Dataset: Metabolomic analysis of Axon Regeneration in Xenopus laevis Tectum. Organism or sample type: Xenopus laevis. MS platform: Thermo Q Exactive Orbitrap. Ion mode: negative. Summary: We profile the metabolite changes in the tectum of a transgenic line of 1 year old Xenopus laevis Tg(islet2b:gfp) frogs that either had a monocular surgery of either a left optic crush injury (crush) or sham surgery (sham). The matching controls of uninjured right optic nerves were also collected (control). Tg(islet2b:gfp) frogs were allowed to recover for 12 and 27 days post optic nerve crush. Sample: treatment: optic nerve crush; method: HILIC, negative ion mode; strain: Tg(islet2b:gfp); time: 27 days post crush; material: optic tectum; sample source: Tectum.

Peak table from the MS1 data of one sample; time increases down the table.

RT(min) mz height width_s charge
1.04 220.8140 7.5e3 5 -
1.04 300.0968 7.3e3 4 -
1.04 161.8750 7.3e3 4 -
1.04 163.8462 7.3e3 5 -
1.04 186.1031 7.1e3 4 -
1.04 159.9936 7.0e3 4 -
1.04 138.0046 6.9e3 5 -
1.04 123.9011 6.9e3 5 -
1.04 200.1189 6.9e3 4 -
1.04 117.0183 6.9e3 7 -
1.04 157.8623 6.9e3 6 -
1.04 211.8306 6.8e3 7 -
1.04 245.9474 6.6e3 7 -
1.04 144.8940 6.4e3 4 -
1.04 145.9408 6.3e3 6 -
1.04 143.8643 6.3e3 7 -
1.04 210.8838 6.3e3 5 -
1.04 217.8654 5.9e3 8 -
1.04 267.8484 5.9e3 7 -
1.04 118.9297 5.9e3 4 -
1.04 314.1125 5.9e3 4 -
1.04 339.2002 5.8e3 4 -
1.04 126.9040 5.7e3 4 -
1.04 236.0870 5.5e3 4 -
1.04 253.8270 5.5e3 7 -
1.04 138.9059 5.5e3 7 -
1.04 173.0845 5.5e3 6 -
1.04 256.0496 5.4e3 4 -
1.04 125.8719 5.4e3 6 -
1.04 181.8994 5.2e3 9 -
1.04 194.9239 5.2e3 7 -
1.04 326.9037 5.1e3 5 -
1.04 146.9651 5.1e3 5 -
1.04 298.9434 5.0e3 4 -
1.04 108.9345 5.0e3 4 -
1.04 241.7579 4.9e3 5 -
1.04 119.9459 4.7e3 8 -
1.04 452.9234 4.5e3 6 -
1.04 159.8593 4.5e3 7 -
1.04 258.8192 4.4e3 8 -
1.04 116.9274 4.4e3 7 -
1.04 287.0782 4.4e3 6 -
1.04 325.8335 4.4e3 7 -
1.04 182.8995 4.4e3 7 -
1.04 178.9037 4.4e3 8 -
1.04 105.9593 4.3e3 4 -
1.04 238.9317 4.3e3 7 -
1.04 152.9246 4.2e3 13 -
1.04 306.9196 3.9e3 6 -
1.04 225.8972 3.9e3 9 -
1.04 239.7604 3.9e3 7 -
1.04 789.4773 3.9e3 13 -
1.04 316.8014 3.8e3 7 -
1.04 190.0036 3.8e3 14 -
1.04 267.9531 3.7e3 10 -
1.04 250.8842 3.7e3 5 -
1.04 204.7912 3.6e3 5 -
1.04 130.9567 3.5e3 6 -
1.04 335.8623 3.4e3 8 -
1.04 236.7589 3.4e3 9 -
1.04 177.8442 3.2e3 9 -
1.04 227.7931 3.2e3 4 -
1.04 243.7553 3.1e3 5 -
1.04 260.9165 3.1e3 6 -
1.04 316.8748 3.0e3 7 -
1.04 84.9499 3.0e3 9 -
1.04 87.7209 2.9e3 8 -
1.04 789.4612 2.8e3 5 -
1.04 228.7986 2.8e3 4 -
1.04 148.9517 2.8e3 4 -
1.04 256.8221 2.7e3 7 -
1.04 280.9087 2.6e3 6 -
1.04 212.8817 2.5e3 13 -
1.04 381.1605 2.4e3 7 -
1.04 120.9268 2.4e3 8 -
1.04 87.7191 2.3e3 6 -
1.04 332.1231 2.3e3 8 -
1.04 208.7862 2.2e3 15 -
1.04 468.8972 2.1e3 7 -
1.04 222.0801 2.1e3 16 -
1.04 91.8757 1.9e3 45 -
1.04 87.7184 1.9e3 18 -
1.04 192.9321 1.8e3 6 -
1.04 179.8412 1.6e3 6 -
1.04 275.8801 1.5e3 7 -
1.06 87.7214 2.1e3 29 -
1.06 333.9385 1.5e3 10 -
1.06 87.7175 1.5e3 12 -
1.06 87.7149 1.3e3 9 -
1.11 288.0994 4.7e3 4 -
1.11 174.0940 1.5e3 9 -
1.11 87.7166 1.1e3 6 -
1.20 169.8344 1.2e3 5 -
1.22 155.8733 3.6e4 4 -
1.22 137.0082 3.2e4 4 -
1.22 218.0933 3.2e4 4 -
1.22 128.9586 3.0e4 4 -
1.22 193.8151 3.0e4 5 -
1.22 255.8222 3.0e4 4 -
1.22 158.8459 2.8e4 6 -
1.22 185.8651 2.8e4 5 -
1.22 257.8193 2.4e4 4 -
1.22 421.2271 2.3e4 4 1
1.22 248.9606 2.3e4 5 -
1.22 107.9927 2.1e4 6 -
1.22 186.0014 2.0e4 4 -
1.22 129.9748 1.9e4 5 -
1.22 157.8717 1.4e4 4 -
1.22 316.9481 1.1e4 4 -
1.22 141.8671 1.1e4 5 -
1.22 189.9310 1.0e4 4 -
1.22 259.8164 9.1e3 4 -
1.22 264.9347 8.9e3 4 -
1.22 159.8779 8.9e3 6 -
1.22 231.9315 8.6e3 4 -
1.22 328.1283 6.5e3 5 -
1.22 288.0993 6.4e3 4 -
1.22 307.9609 6.3e3 6 -
1.22 146.9377 6.2e3 5 -
1.22 178.8148 5.8e3 5 -
1.22 126.8800 5.6e3 4 -
1.22 384.9359 5.4e3 5 -
1.22 161.8749 5.2e3 6 -
1.22 110.9746 4.6e3 4 -
1.22 186.1032 4.6e3 5 -
1.22 305.9634 4.3e3 6 -
1.22 311.1690 4.3e3 4 -
1.22 136.9088 4.2e3 6 -
1.22 123.9010 4.1e3 7 -
1.22 203.8439 3.8e3 4 -
1.22 71.0126 3.6e3 12 -
1.22 145.9488 1.8e3 6 -
1.22 635.7982 1.3e3 5 -
1.22 179.8633 1.1e3 5 -
1.23 87.7234 1.6e3 21 -
1.32 181.8600 1.8e3 10 -
1.32 789.4612 1.8e3 12 -
1.32 187.8937 1.1e3 10 -
1.32 245.9889 8.6e2 7 -
1.36 191.8545 1.7e4 4 -
1.36 185.8651 1.2e4 5 -
1.36 144.0116 7.2e2 6 -
1.37 193.8150 1.6e4 7 -
1.37 212.8842 1.1e4 7 -
1.37 87.7118 2.2e3 8 -
1.37 213.9158 1.2e3 6 -
1.37 213.9822 9.9e2 10 -
1.39 789.4352 1.9e3 15 -
1.43 87.7112 2.3e3 5 -
1.43 312.9732 1.3e3 10 -
1.43 87.7096 8.1e2 13 -
1.44 245.8948 2.5e4 4 -
1.44 180.9724 2.4e4 7 -
1.44 197.8894 2.3e4 4 -
1.44 137.0082 2.1e4 3 -
1.44 198.8080 2.0e4 4 -
1.44 128.9586 1.9e4 5 -
1.44 196.8109 1.9e4 10 -
1.44 138.8592 1.8e4 6 -
1.44 186.0014 1.8e4 4 -
1.44 239.9036 1.3e4 4 -
1.44 224.9087 1.1e4 4 -
1.44 146.9377 1.1e4 5 -
1.44 189.9311 1.0e4 4 -
1.44 102.9556 9.3e3 9 -
1.44 213.8828 8.8e3 4 -
1.44 240.9021 8.5e3 4 -
1.44 168.8863 7.9e3 4 -
1.44 249.8489 6.3e3 4 -
1.44 192.9284 6.2e3 4 -
1.44 249.0994 5.5e3 13 -
1.44 265.8775 5.5e3 4 -
1.44 251.8460 4.6e3 5 -
1.44 226.9783 4.4e3 8 -
1.44 200.1189 4.2e3 5 -
1.44 226.8014 4.1e3 9 -
1.44 220.8343 3.7e3 13 -
1.44 311.1690 3.6e3 14 -
1.44 170.8833 3.1e3 12 -
1.44 247.8927 3.0e3 6 -
1.44 232.8586 2.5e3 14 -
1.44 258.8191 2.4e3 8 -
1.44 265.1480 2.4e3 6 -
1.44 218.8810 2.0e3 12 -
1.44 231.8105 1.9e3 8 -
1.44 408.1793 1.7e3 8 -
1.44 789.3912 1.7e3 8 -
1.44 88.0028 1.5e3 6 -
1.44 211.8305 1.5e3 12 -
1.46 789.4191 2.4e3 20 -
1.46 171.8299 2.1e3 8 -
1.46 992.8051 1.1e3 7 -
1.46 160.9945 9.8e2 14 -
1.48 87.7137 2.1e3 8 -
1.49 82.9707 3.6e4 13 -
1.49 92.0066 2.0e3 7 -
1.49 148.9517 1.2e3 10 -
1.53 146.9651 3.4e4 10 -
1.53 421.2271 3.3e4 6 1
1.53 180.8990 3.2e4 4 -
